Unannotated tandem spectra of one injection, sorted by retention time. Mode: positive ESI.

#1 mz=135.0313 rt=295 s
tall (> 40 %): 84.959 | medium (10–40 %): 56.964 102.969

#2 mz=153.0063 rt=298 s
tall (> 40 %): 84.959 | medium (10–40 %): 56.964 88.952 102.969 | short (≤ 10 %): 60.957

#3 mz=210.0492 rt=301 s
tall (> 40 %): 210.049 | medium (10–40 %): 194.096 | short (≤ 10 %): 56.964 83.941 86.914 115.143 118.995 133.087 178.050 203.216

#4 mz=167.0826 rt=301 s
tall (> 40 %): 121.083 | medium (10–40 %): 104.057 120.080 | short (≤ 10 %): 103.053

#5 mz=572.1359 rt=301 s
tall (> 40 %): 481.081 572.135 | medium (10–40 %): 333.006 351.016 353.031 425.068 | short (≤ 10 %): 278.000 296.010 307.026 335.021 390.027 404.042 443.078 499.091

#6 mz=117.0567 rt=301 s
tall (> 40 %): 56.964 84.959 | medium (10–40 %): 90.046 102.969 117.056 | short (≤ 10 %): 89.038

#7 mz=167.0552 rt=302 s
tall (> 40 %): 121.083 | medium (10–40 %): 104.057 120.080 | short (≤ 10 %): 103.053

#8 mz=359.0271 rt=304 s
tall (> 40 %): 73.046 91.056 344.975 359.027 | medium (10–40 %): 324.986 342.996 | short (≤ 10 %): 341.018

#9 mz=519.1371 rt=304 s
tall (> 40 %): 167.054 299.060 | medium (10–40 %): 73.046 91.056 149.044 281.050 344.975 | short (≤ 10 %): 225.042 239.093 283.029 359.027 415.035

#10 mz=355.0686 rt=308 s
tall (> 40 %): 73.046 91.057 286.008 | medium (10–40 %): 74.046 92.056 285.008 | short (≤ 10 %): 61.010 74.050 92.061 268.977 269.977 275.997

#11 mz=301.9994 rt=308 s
tall (> 40 %): 226.037 287.983 | medium (10–40 %): 208.027 | short (≤ 10 %): 97.991 116.001 134.011 224.022 244.048 269.974

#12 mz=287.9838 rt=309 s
tall (> 40 %): 208.027 226.037 287.984 | medium (10–40 %): 269.974 | short (≤ 10 %): 97.991 116.001 134.012 206.011 224.022

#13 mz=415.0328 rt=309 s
tall (> 40 %): 73.046 91.056 344.974 | medium (10–40 %): 415.035 | short (≤ 10 %): 313.204 326.965

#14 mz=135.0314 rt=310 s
tall (> 40 %): 84.959 | medium (10–40 %): 56.964 102.969

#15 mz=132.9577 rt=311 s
tall (> 40 %): 68.982 86.992 105.002 | medium (10–40 %): 104.907 119.018 123.013 | short (≤ 10 %): 56.942 72.936 91.023 105.069

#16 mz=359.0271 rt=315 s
tall (> 40 %): 73.046 91.056 359.027 | medium (10–40 %): 324.986 342.996 344.975 | short (≤ 10 %): 341.017

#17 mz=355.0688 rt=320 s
tall (> 40 %): 73.046 91.057 286.009 | medium (10–40 %): 74.046 92.056 269.977 285.008 | short (≤ 10 %): 74.050 107.966 268.978

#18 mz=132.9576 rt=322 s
tall (> 40 %): 68.981 86.992 105.002 | medium (10–40 %): 104.907 119.018 123.013 | short (≤ 10 %): 56.942 72.936 91.023 105.069

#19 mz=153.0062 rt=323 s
tall (> 40 %): 84.959 | medium (10–40 %): 56.964 88.952 102.969 | short (≤ 10 %): 60.957 70.980

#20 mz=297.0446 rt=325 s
tall (> 40 %): 265.048 283.028 283.059 297.045 | medium (10–40 %): 84.959 266.998 285.045 | short (≤ 10 %): 56.964 73.046 91.057 225.041 255.063 265.018 267.029

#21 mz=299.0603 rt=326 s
tall (> 40 %): 299.060 | medium (10–40 %): 266.998 283.029 | short (≤ 10 %): 57.069 73.046 84.959 91.056 265.018 267.082 268.977 281.051 282.993 283.063 285.009

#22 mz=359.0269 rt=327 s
tall (> 40 %): 73.046 91.056 359.027 | medium (10–40 %): 324.985 342.996 344.975 | short (≤ 10 %): 326.966 341.017

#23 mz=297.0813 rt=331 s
tall (> 40 %): 283.029 | medium (10–40 %): 73.046 84.959 266.998 285.044 | short (≤ 10 %): 91.057 98.975 105.871 147.928 285.013

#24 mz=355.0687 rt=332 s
tall (> 40 %): 73.046 91.057 286.009 | medium (10–40 %): 74.046 92.056 269.978 285.008 | short (≤ 10 %): 74.050 267.998 268.978

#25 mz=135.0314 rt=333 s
tall (> 40 %): 84.959 | medium (10–40 %): 56.964 102.969

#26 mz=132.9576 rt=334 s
tall (> 40 %): 68.982 86.992 105.002 | medium (10–40 %): 104.907 119.018 123.013 | short (≤ 10 %): 56.942 72.936 91.023 105.069

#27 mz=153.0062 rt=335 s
tall (> 40 %): 84.959 | medium (10–40 %): 56.964 88.952 102.969 | short (≤ 10 %): 60.957 70.980 107.000

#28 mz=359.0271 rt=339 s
tall (> 40 %): 73.046 91.056 344.975 359.026 | medium (10–40 %): 324.986 342.995 | short (≤ 10 %): 341.018

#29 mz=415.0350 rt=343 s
tall (> 40 %): 73.046 91.056 344.974 | medium (10–40 %): 415.035 | short (≤ 10 %): 326.966

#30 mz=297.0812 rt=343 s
tall (> 40 %): 283.029 | medium (10–40 %): 84.959 266.998 285.045 | short (≤ 10 %): 57.069 73.046 83.084 91.057 95.085 267.029

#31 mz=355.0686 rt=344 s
tall (> 40 %): 73.046 91.057 286.009 | medium (10–40 %): 74.046 92.056 269.976 285.008 | short (≤ 10 %): 74.050 107.966 135.088 268.978

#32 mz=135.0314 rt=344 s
tall (> 40 %): 84.959 | medium (10–40 %): 56.964 102.969

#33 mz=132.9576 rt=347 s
tall (> 40 %): 68.982 86.992 105.002 | medium (10–40 %): 119.018 123.013 | short (≤ 10 %): 56.942 72.936 91.023 104.907 105.069

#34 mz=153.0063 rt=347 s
tall (> 40 %): 84.959 | medium (10–40 %): 56.964 88.952 102.969 | short (≤ 10 %): 60.957 70.980 88.990 107.000

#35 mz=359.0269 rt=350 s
tall (> 40 %): 73.046 91.056 344.975 359.026 | medium (10–40 %): 324.985 341.016 342.996 | short (≤ 10 %): 326.964

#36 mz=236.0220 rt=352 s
tall (> 40 %): 84.959 | medium (10–40 %): 102.969 134.059 208.027 226.037 | short (≤ 10 %): 56.964 218.011 236.022

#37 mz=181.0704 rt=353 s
tall (> 40 %): 84.959 | medium (10–40 %): 102.970 149.023 | short (≤ 10 %): 56.965 163.039 167.055 181.071

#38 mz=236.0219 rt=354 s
tall (> 40 %): 134.059 210.060 224.063 228.070 | medium (10–40 %): 73.046 84.959 91.056 180.961 192.049 208.955 | short (≤ 10 %): 86.955 198.970

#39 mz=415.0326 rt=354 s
tall (> 40 %): 73.046 91.056 344.974 | medium (10–40 %): 415.035 | short (≤ 10 %): 107.966 313.204 326.965

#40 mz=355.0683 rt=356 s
tall (> 40 %): 73.046 91.057 286.009 | medium (10–40 %): 74.046 92.056 285.008 | short (≤ 10 %): 61.010 107.966 268.980 269.978

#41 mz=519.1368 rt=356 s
tall (> 40 %): 299.060 | medium (10–40 %): 73.046 91.056 149.044 167.054 281.050 344.975 | short (≤ 10 %): 223.062 225.042 239.094 283.029 359.027 415.036

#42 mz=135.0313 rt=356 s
tall (> 40 %): 84.959 | medium (10–40 %): 56.964 102.969

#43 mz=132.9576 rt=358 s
tall (> 40 %): 68.981 86.992 105.002 | medium (10–40 %): 104.907 119.018 123.013 | short (≤ 10 %): 56.942 72.936 91.023 105.069

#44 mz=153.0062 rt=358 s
tall (> 40 %): 84.959 | medium (10–40 %): 56.964 88.952 102.969 | short (≤ 10 %): 60.957 70.980 88.990 106.962 107.000 110.059 111.062

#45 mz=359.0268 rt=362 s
tall (> 40 %): 73.046 91.056 344.976 359.027 | medium (10–40 %): 324.985 342.996 | short (≤ 10 %): 57.069 326.967 341.017

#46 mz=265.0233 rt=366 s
tall (> 40 %): 257.072 | medium (10–40 %): 239.061 | short (≤ 10 %): 84.959

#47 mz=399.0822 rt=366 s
tall (> 40 %): 255.038 273.049 | medium (10–40 %): 237.028 399.081 | short (≤ 10 %): 138.065 197.127 219.019

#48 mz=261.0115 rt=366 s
tall (> 40 %): 80.947 | medium (10–40 %): 149.022 229.000 | short (≤ 10 %): 149.035

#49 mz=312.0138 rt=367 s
tall (> 40 %): 180.087 | medium (10–40 %): 251.993 254.008 256.996 297.996 | short (≤ 10 %): 84.959 178.043 183.008 201.019 225.886 225.970 238.983 282.183

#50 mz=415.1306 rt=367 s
tall (> 40 %): 73.046 91.056 344.975 | short (≤ 10 %): 313.203 326.965 345.975

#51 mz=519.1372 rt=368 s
tall (> 40 %): 167.054 299.060 300.061 | medium (10–40 %): 73.046 91.057 107.966 149.044 168.055 239.094 281.050 344.976 345.975 416.037 | short (≤ 10 %): 282.051

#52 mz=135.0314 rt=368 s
tall (> 40 %): 84.959 | medium (10–40 %): 56.964 102.969 | short (≤ 10 %): 70.980 107.000

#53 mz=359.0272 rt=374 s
tall (> 40 %): 73.046 91.057 344.976 359.027 | medium (10–40 %): 324.986 342.996 | short (≤ 10 %): 313.205 326.968 341.018

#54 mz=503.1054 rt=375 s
tall (> 40 %): 167.055 299.060 | medium (10–40 %): 73.046 91.057 149.044 239.094 281.051 344.975 359.027 415.034 | short (≤ 10 %): 221.083 283.030

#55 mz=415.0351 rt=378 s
tall (> 40 %): 73.046 91.056 344.975 | medium (10–40 %): 415.035 | short (≤ 10 %): 326.965

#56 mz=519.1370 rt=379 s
tall (> 40 %): 167.054 299.060 | medium (10–40 %): 73.046 91.056 149.044 239.093 281.051 344.975 | short (≤ 10 %): 223.062 225.041 283.029 359.027 415.035

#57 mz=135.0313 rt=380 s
tall (> 40 %): 84.959 | medium (10–40 %): 56.964 102.969 | short (≤ 10 %): 70.980 88.990 107.000

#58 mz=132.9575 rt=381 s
tall (> 40 %): 68.982 86.992 105.002 | medium (10–40 %): 119.018 123.013 | short (≤ 10 %): 56.942 72.936 91.023 104.907 105.069

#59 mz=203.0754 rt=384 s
tall (> 40 %): 56.964 84.959 | medium (10–40 %): 102.969 147.032 | short (≤ 10 %): 117.039 129.021 135.049 175.026

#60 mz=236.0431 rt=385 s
tall (> 40 %): 56.964 84.959 | medium (10–40 %): 57.069 85.962 91.955 112.990 121.992 131.001 133.016 140.003 146.000 151.027 189.042 191.058

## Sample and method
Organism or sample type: Homo sapiens
Mass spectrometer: Orbitrap Fusion Lumos
Extract: cold ethanol protein precipitation
Material: plasma (NIST SRM 1950)
Method: C18 HSS T3, positive mode
Dataset: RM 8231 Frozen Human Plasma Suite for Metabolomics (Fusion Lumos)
